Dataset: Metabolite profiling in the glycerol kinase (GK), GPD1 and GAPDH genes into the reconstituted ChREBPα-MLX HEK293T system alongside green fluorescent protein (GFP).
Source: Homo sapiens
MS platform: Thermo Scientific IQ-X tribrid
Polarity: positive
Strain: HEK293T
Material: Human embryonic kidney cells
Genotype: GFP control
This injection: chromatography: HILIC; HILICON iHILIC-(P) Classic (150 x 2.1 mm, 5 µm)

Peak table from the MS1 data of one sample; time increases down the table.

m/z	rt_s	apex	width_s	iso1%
128.954	961	3.6e5	7	-
168.946	961	7.3e4	7	-
250.082	961	6.8e4	88	-
290.885	961	4.6e4	7	-
123.055	964	4.5e5	164	-
266.056	964	1.2e5	96	9
125.071	966	7.7e4	163	-
102.128	967	1.9e5	161	-
308.092	967	5.4e4	158	-
72.081	974	5.5e4	161	-
132.102	976	1.2e5	164	-
86.097	976	4.2e4	166	-
120.024	976	3.4e4	157	-
74.097	977	6.8e5	8	-
152.022	981	3.9e4	157	-
128.954	982	2.4e5	7	-
132.077	982	1.9e5	11	-
184.074	982	7.2e4	161	-
234.077	982	5.4e4	93	-
168.946	982	4.9e4	7	-
250.892	982	4.2e4	8	-
99.055	984	1.2e5	160	-
102.055	984	5.1e4	163	-
279.094	989	6.3e4	158	-
187.127	989	5.8e4	167	-
171.149	990	6.0e5	164	-
202.180	990	9.3e4	161	-
289.238	992	1.6e5	164	20
194.118	992	9.6e4	161	-
190.108	992	3.5e4	152	-
158.154	994	7.5e4	161	-
88.076	995	1.3e5	160	-
100.112	1005	6.2e4	158	-
212.165	1007	9.6e4	157	-
226.181	1007	3.4e4	157	-
128.071	1013	1.3e5	161	-
171.138	1025	1.5e5	164	-
90.055	1028	1.2e5	163	-
166.086	1029	6.2e4	160	11
86.060	1033	4.6e4	160	-
226.144	1036	4.5e4	158	-
128.954	1043	1.4e5	7	-
104.071	1046	3.3e5	158	-
120.066	1046	1.7e5	161	-
90.091	1046	1.6e5	161	-
194.154	1046	7.2e4	155	16
111.055	1046	4.8e4	160	-
129.066	1046	4.7e4	161	-
371.316	1047	8.0e4	163	-
96.045	1047	3.8e4	160	-
95.060	1052	9.8e4	158	-
146.165	1052	7.0e4	161	-
119.090	1052	6.3e4	160	8
159.077	1052	4.7e4	157	-
172.153	1054	5.6e4	166	-
126.055	1059	4.8e4	161	-
88.112	1064	1.4e5	160	-
421.174	1065	3.9e4	152	-
214.091	1067	6.9e4	157	8
112.087	1067	6.7e4	160	-
310.202	1067	5.5e4	155	-
172.116	1067	4.3e4	158	-
194.085	1070	1.3e5	152	-
163.133	1070	4.5e4	163	-
104.107	1077	9.6e4	157	-
149.024	1077	5.8e4	158	-
97.991	1078	3.4e4	153	-
